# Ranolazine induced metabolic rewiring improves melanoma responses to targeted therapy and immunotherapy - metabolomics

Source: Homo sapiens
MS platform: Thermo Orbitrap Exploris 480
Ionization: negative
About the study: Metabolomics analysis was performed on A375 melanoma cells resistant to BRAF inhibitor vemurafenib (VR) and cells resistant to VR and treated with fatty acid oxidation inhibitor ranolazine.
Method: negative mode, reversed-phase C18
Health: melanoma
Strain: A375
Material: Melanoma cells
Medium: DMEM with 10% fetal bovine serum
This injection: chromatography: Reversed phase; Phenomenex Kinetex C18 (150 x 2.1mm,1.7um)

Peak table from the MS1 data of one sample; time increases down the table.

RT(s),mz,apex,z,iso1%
1,141.017,5.8e5,-,-
2,117.929,1.1e5,-,-
2,98.025,3.0e5,-,-
2,127.002,2.4e5,-,-
2,134.895,1.5e5,-,-
3,74.025,3.7e5,-,-
3,87.009,2.0e5,-,-
3,143.108,1.9e5,-,-
4,157.087,1.6e5,-,-
5,87.009,2.1e5,-,-
5,116.035,1.1e5,-,-
5,127.040,7.9e4,1,8
6,96.970,1.4e5,-,-
6,87.009,2.1e5,-,-
6,117.929,1.2e5,-,-
6,98.025,3.1e5,-,-
6,157.087,1.5e5,-,-
7,115.040,2.3e5,-,-
7,97.041,2.1e5,-,-
7,109.041,1.3e5,-,-
7,113.024,8.4e4,-,-
8,96.970,1.5e5,-,-
8,127.040,8.6e4,-,-
9,141.017,5.2e5,-,-
9,143.108,1.9e5,-,-
9,89.024,4.7e5,-,-
9,74.025,3.5e5,-,-
9,161.046,1.3e5,-,-
9,121.030,2.4e5,-,-
9,115.040,2.3e5,-,-
9,87.009,2.2e5,-,-
10,157.087,1.7e5,-,-
10,86.025,2.2e5,-,-
10,143.108,2.0e5,-,-
10,112.986,1.1e5,-,-
10,87.009,1.9e5,-,-
11,115.040,2.2e5,-,-
11,96.970,1.3e5,-,-
12,127.001,2.5e5,-,-
12,121.030,2.5e5,-,-
12,87.045,1.2e5,-,-
13,115.040,2.4e5,-,-
13,97.041,1.9e5,-,-
13,145.963,1.8e5,-,-
13,218.006,5.5e4,1,25
14,74.025,3.4e5,1,4
14,117.929,1.1e5,-,-
15,157.087,1.5e5,-,-
15,96.970,1.3e5,-,-
15,68.014,2.8e5,-,-
15,87.009,2.1e5,-,-
15,112.986,1.3e5,-,-
16,87.045,1.4e5,-,-
17,145.963,1.6e5,-,-
17,86.025,2.5e5,-,-
18,121.030,2.3e5,-,-
18,145.963,1.7e5,-,-
19,115.040,2.3e5,-,-
19,157.087,1.6e5,-,-
19,98.025,3.2e5,-,-
19,68.014,3.2e5,-,-
19,127.001,2.5e5,-,-
19,97.041,2.1e5,-,-
19,87.009,2.1e5,-,-
19,121.030,2.3e5,-,-
19,141.017,5.7e5,-,-
19,117.929,1.2e5,-,-
20,115.040,2.2e5,-,-
20,157.087,1.6e5,-,-
20,89.024,4.5e5,-,-
20,187.010,1.0e5,-,-
21,121.030,2.4e5,-,-
22,98.025,3.1e5,-,-
22,129.092,1.3e5,-,-
22,121.030,2.6e5,-,-
22,157.087,1.6e5,-,-
23,143.108,2.0e5,-,-
23,89.024,4.7e5,-,-
23,74.025,3.7e5,-,-
23,127.040,7.9e4,-,-
23,115.040,2.3e5,-,-
23,129.056,2.1e5,-,-
23,87.009,2.1e5,-,-
24,86.025,2.2e5,-,-
24,97.041,1.8e5,-,-
24,96.970,1.4e5,-,-
24,145.963,1.8e5,-,-
25,97.041,2.1e5,-,-
25,98.025,3.1e5,-,-
25,115.040,2.2e5,-,-
25,96.970,1.3e5,-,-
26,87.045,1.3e5,-,-
26,417.322,7.5e4,1,22
26,143.108,2.0e5,-,-
26,747.518,1.7e5,1,48
26,788.545,9.1e4,1,58
26,885.550,1.5e5,1,49
26,86.025,2.4e5,-,-
26,129.056,2.0e5,-,-
27,157.087,1.5e5,-,-
27,115.040,2.3e5,-,-
27,143.108,1.9e5,-,-
28,98.025,3.0e5,-,-
28,92.025,1.1e5,-,-
28,101.061,1.3e5,-,-
29,176.970,6.5e4,-,-
29,222.956,5.6e4,-,-
29,236.971,3.4e5,-,-
29,177.968,1.9e5,-,-
29,238.969,5.4e4,-,-
29,174.955,1.1e5,-,-
29,86.025,2.1e5,-,-
30,141.017,6.0e5,-,-
30,98.025,3.1e5,-,-
30,157.087,1.6e5,-,-
30,220.960,1.6e5,-,-
30,96.970,1.4e5,-,-
30,89.024,4.7e5,-,-
30,127.001,2.6e5,1,3
30,94.981,1.2e5,-,-
31,68.014,3.0e5,-,-
31,194.906,2.3e5,-,-
32,168.991,3.4e5,-,-
32,504.943,1.5e5,-,-
32,598.902,7.9e4,-,-
32,320.062,3.3e5,1,13
32,527.971,2.1e5,1,10
32,216.854,1.6e5,-,-
32,562.906,1.5e5,1,29
32,302.052,1.4e5,-,-
32,561.908,1.3e5,-,-
32,69.009,1.3e5,-,-
32,622.927,1.2e5,1,46
32,438.914,8.7e4,-,-
33,280.949,6.3e5,2,42
33,141.017,5.1e5,-,-
33,166.975,4.4e5,-,-
33,121.030,2.9e5,-,-
33,129.056,2.4e5,-,-
33,171.139,1.6e5,-,-
33,621.929,1.5e5,-,-
33,129.092,1.5e5,-,-
33,101.061,1.5e5,-,-
33,208.974,1.4e5,-,-
33,432.971,1.1e5,-,-
33,173.046,9.5e4,-,-
33,599.900,7.3e4,-,-
33,282.447,6.1e4,-,-
33,394.908,6.0e4,-,-
33,579.027,5.6e5,1,19
33,96.960,3.3e5,-,-
33,289.010,2.3e5,-,-
33,269.934,1.7e5,-,-
33,506.055,8.2e4,-,-
33,235.979,5.5e4,-,-
33,268.937,3.9e5,1,6
33,115.051,3.7e5,-,-
33,183.996,2.5e5,-,-
33,175.025,8.3e4,-,-
33,286.910,7.2e4,-,-
33,263.475,6.1e4,-,-
33,308.956,6.0e4,-,-
33,450.946,5.2e4,-,-
33,115.040,2.7e5,-,-
33,268.445,1.4e5,-,-
33,334.958,1.2e5,-,-
33,306.961,1.2e5,-,-
33,215.982,1.1e5,-,-
33,252.486,8.0e4,-,-
33,374.943,7.8e4,-,-
33,273.966,7.8e4,-,-
34,481.977,6.8e5,-,-
34,402.011,5.4e5,1,11
34,269.436,3.7e5,-,-
34,360.971,3.6e5,-,-
34,353.004,3.6e5,1,10
34,143.108,2.4e5,-,-
34,206.968,2.2e5,-,-
34,377.013,2.0e5,-,-
34,72.009,1.7e5,-,-
34,742.068,1.7e5,-,-
34,87.045,1.6e5,-,-
34,418.955,1.5e5,-,-
34,461.010,1.4e5,-,-
34,109.041,1.3e5,-,-
34,628.056,1.1e5,-,-
34,612.148,9.7e4,-,-
34,232.940,8.4e4,-,-
34,587.030,8.2e4,-,-
34,289.512,7.1e4,-,-
34,539.879,4.9e4,-,-
34,352.968,6.6e5,-,-
34,442.017,5.7e5,-,-
34,266.900,5.6e5,-,-
34,74.025,4.8e5,-,-
34,98.025,3.7e5,-,-
34,288.448,3.4e5,-,-
34,268.916,3.3e5,-,-
34,288.947,2.9e5,2,37
34,86.025,2.7e5,-,-
